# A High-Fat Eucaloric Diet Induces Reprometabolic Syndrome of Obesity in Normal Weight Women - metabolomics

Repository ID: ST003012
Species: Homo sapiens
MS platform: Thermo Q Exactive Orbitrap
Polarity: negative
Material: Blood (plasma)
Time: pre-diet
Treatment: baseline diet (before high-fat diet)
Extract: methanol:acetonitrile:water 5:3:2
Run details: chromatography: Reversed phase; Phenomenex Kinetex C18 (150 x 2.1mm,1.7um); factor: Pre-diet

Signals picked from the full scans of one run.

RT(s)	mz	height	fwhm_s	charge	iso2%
206	80.024	4.7e5	36	-	-
207	283.264	4.4e7	3	1	2
207	329.270	1.6e6	3	1	-
207	613.560	1.1e6	3	1	9
207	567.536	7.8e5	2	1	-
207	379.253	6.8e5	3	1	-
207	106.040	7.0e7	5	-	-
208	309.280	8.5e5	3	1	-
209	116.927	4.3e7	7	-	-
213	100.998	1.3e6	9	-	-
213	115.014	6.8e5	8	-	-
213	106.043	5.5e5	6	-	-
214	157.051	2.8e6	44	-	-
214	116.024	1.5e6	41	-	-
214	124.014	1.1e6	2	-	-
214	143.035	6.8e5	31	-	-
214	237.089	5.7e5	41	-	-
215	106.040	8.1e7	5	1	1
215	83.024	1.4e7	11	-	-
215	107.035	1.1e7	31	1	-
215	107.043	5.1e6	16	-	-
215	133.051	4.5e6	45	-	-
215	92.024	3.7e6	36	1	-
215	130.040	3.7e6	44	-	-
215	118.040	2.7e6	44	-	-
215	110.035	1.2e6	46	-	-
215	65.013	1.1e6	45	-	-
215	104.024	9.3e5	36	-	-
215	134.059	7.0e5	41	-	-
215	105.044	5.7e5	37	-	-
215	146.054	5.5e5	42	-	-
215	119.035	5.4e5	24	-	-
215	196.062	5.1e5	41	-	-
216	116.927	5.1e7	4	-	-
216	120.055	3.2e6	49	-	-
216	121.051	2.6e6	33	1	-
216	124.050	1.9e6	33	-	-
216	90.008	1.8e6	15	1	4
216	213.089	1.4e6	45	-	-
216	69.008	7.4e5	18	-	-
216	160.062	6.0e5	45	-	-
216	111.019	4.8e5	40	-	-
220	106.040	8.2e7	9	-	-
220	83.024	1.4e7	7	1	-
220	82.028	8.1e5	45	-	-
220	95.024	6.8e5	44	-	-
220	82.040	6.7e5	46	-	-
220	66.008	6.2e5	16	-	-
220	116.923	5.1e5	11	-	-
221	145.051	7.2e6	42	-	-
221	131.035	5.5e6	31	1	-
221	172.062	2.4e6	41	-	-
221	122.035	2.3e6	18	1	-
221	134.035	1.8e6	44	-	-
221	99.019	1.7e6	44	-	-
221	147.030	1.6e6	5	-	-
221	108.019	1.6e6	16	1	-
221	120.019	1.2e6	14	-	-
221	124.014	1.2e6	2	-	-
221	93.008	1.0e6	15	-	-
221	158.046	1.0e6	31	1	-
221	184.062	9.2e5	41	-	-
221	149.046	8.7e5	45	-	-
221	117.019	8.5e5	28	-	-
221	146.035	7.8e5	31	-	-
221	161.046	7.7e5	36	-	-
221	155.035	6.9e5	31	-	-
221	211.073	6.7e5	39	-	-
221	135.030	6.4e5	31	-	-
221	146.046	6.1e5	31	-	-
221	199.073	6.0e5	41	-	-
221	159.030	5.9e5	14	-	-
221	170.046	5.9e5	16	-	-
221	97.003	5.2e5	14	-	-
221	188.057	5.2e5	31	-	-
221	123.030	5.1e5	2	-	-
221	173.046	4.9e5	41	-	-
221	118.003	4.7e5	8	-	-
221	174.041	4.6e5	5	-	-
221	163.025	4.3e5	2	-	-
221	141.020	4.2e5	11	-	-
221	132.019	4.2e5	15	-	-
222	107.024	7.4e5	5	-	-
223	116.923	5.7e5	3	-	-
224	83.024	1.2e7	3	-	-
224	117.927	1.0e7	10	1	1
224	114.933	4.5e6	10	-	-
224	158.938	4.1e6	12	1	-
224	99.924	6.7e5	9	-	-
224	159.938	5.1e5	12	-	-
224	116.927	8.8e7	9	1	3
224	109.039	2.7e6	31	-	-
225	885.551	7.5e5	3	1	18
225	346.993	5.5e5	3	-	-
226	726.545	9.2e5	4	1	11
226	840.577	1.8e6	3	1	19
226	864.577	1.2e6	3	1	-
226	816.577	4.7e5	6	1	-
226	792.577	4.2e5	3	1	-
227	826.562	2.4e6	4	1	17
227	850.561	1.5e6	4	1	-
227	852.575	7.1e5	3	1	17
228	112.984	6.1e6	2	1	-
228	100.932	2.7e6	3	-	-
228	144.922	1.5e6	3	-	-
228	115.919	9.0e5	3	-	-
228	802.562	6.5e5	3	1	-
228	776.546	6.2e5	3	1	-
228	184.915	5.7e5	3	-	-
228	778.561	5.6e5	4	1	-
228	128.034	2.3e6	1	-	-
228	343.995	1.7e6	2	1	-
228	87.007	5.9e5	3	-	-
229	127.000	3.3e6	5	1	-
229	141.016	4.9e6	4	1	1
229	88.003	8.1e5	2	-	-
229	580.363	9.1e5	4	1	-
229	566.347	7.2e5	5	1	-
229	582.379	6.8e5	4	1	-
229	568.363	5.8e5	6	1	7
230	158.938	3.0e6	2	1	1
231	194.905	2.8e6	24	-	-
231	158.938	2.5e6	4	-	-
231	118.926	1.4e6	3	1	-
231	121.028	1.3e6	9	1	-
231	135.970	6.2e5	21	-	-
231	173.104	5.3e5	6	1	-
231	119.034	4.8e5	16	-	-
231	195.905	4.4e5	22	1	-
231	106.040	8.4e6	11	-	-
231	83.024	4.5e6	2	-	-
231	145.097	5.3e5	8	1	-
233	554.347	1.1e6	6	-	-
233	540.331	8.7e5	6	-	-
233	389.310	6.3e5	6	1	-
233	83.024	4.4e6	6	-	-
233	234.976	1.4e6	15	-	-
233	235.974	1.1e6	14	-	-
233	236.971	5.1e5	15	-	-
234	220.960	4.7e5	18	-	-
235	196.901	1.0e6	4	1	15
236	174.954	4.8e5	26	-	-
237	91.029	1.4e6	11	-	-
240	89.023	1.9e6	8	1	-
240	96.959	2.0e6	18	-	-
243	134.893	2.1e6	24	-	-
244	94.979	2.8e6	6	-	-
244	216.853	1.4e6	12	-	-
245	83.024	4.8e6	2	-	-
246	294.831	1.1e6	10	1	9
246	136.890	6.4e5	24	-	-
246	83.024	5.3e6	5	-	-
246	106.040	5.0e6	2	-	-
249	116.927	1.9e7	5	1	-
249	83.024	5.6e6	2	-	-
249	94.979	4.0e6	6	-	-
249	91.029	1.4e6	15	-	-
249	97.039	1.3e6	29	1	-
249	96.968	1.0e6	18	-	-
249	122.035	8.2e5	18	-	-
249	136.050	7.7e5	23	-	-
249	148.051	6.0e5	27	1	-
249	95.024	5.3e5	21	-	-
249	82.028	7.9e5	30	-	-
252	236.992	5.8e5	13	-	-
253	83.024	5.5e6	11	-	-
253	201.025	1.3e6	10	-	-
253	187.009	1.1e6	10	-	-
253	222.976	8.9e5	11	-	-
253	162.893	8.4e5	25	-	-
253	172.993	7.5e5	25	-	-
253	86.023	7.3e5	51	-	-
253	208.961	6.3e5	11	-	-
253	160.892	6.0e5	26	-	-
253	159.893	5.8e5	26	-	-
253	107.024	5.4e5	20	1	-
253	156.894	5.4e5	25	-	-
257	91.029	7.4e5	11	-	-
257	202.987	6.5e5	19	-	-
257	188.971	4.7e5	21	1	-
258	217.003	6.6e5	18	-	-
258	94.979	2.7e6	2	-	-
262	83.024	3.3e6	2	-	-
265	116.927	1.4e7	8	1	3
268	83.024	3.4e6	3	-	-
268	113.034	4.8e5	46	-	-
268	94.979	3.6e6	1	-	-
272	94.979	3.7e6	6	-	-
272	92.024	5.8e5	23	-	-
273	116.927	8.9e6	23	-	-
276	94.979	3.0e6	3	-	-
283	83.024	2.6e6	2	-	-
284	94.979	3.3e6	3	-	-
286	94.979	2.6e6	2	-	-
288	94.979	3.1e6	3	-	-
294	94.979	3.2e6	3	-	-
295	94.979	2.4e6	2	-	-
296	94.979	2.5e6	2	-	-
297	94.979	2.1e6	2	-	-
298	94.979	3.6e6	2	-	-
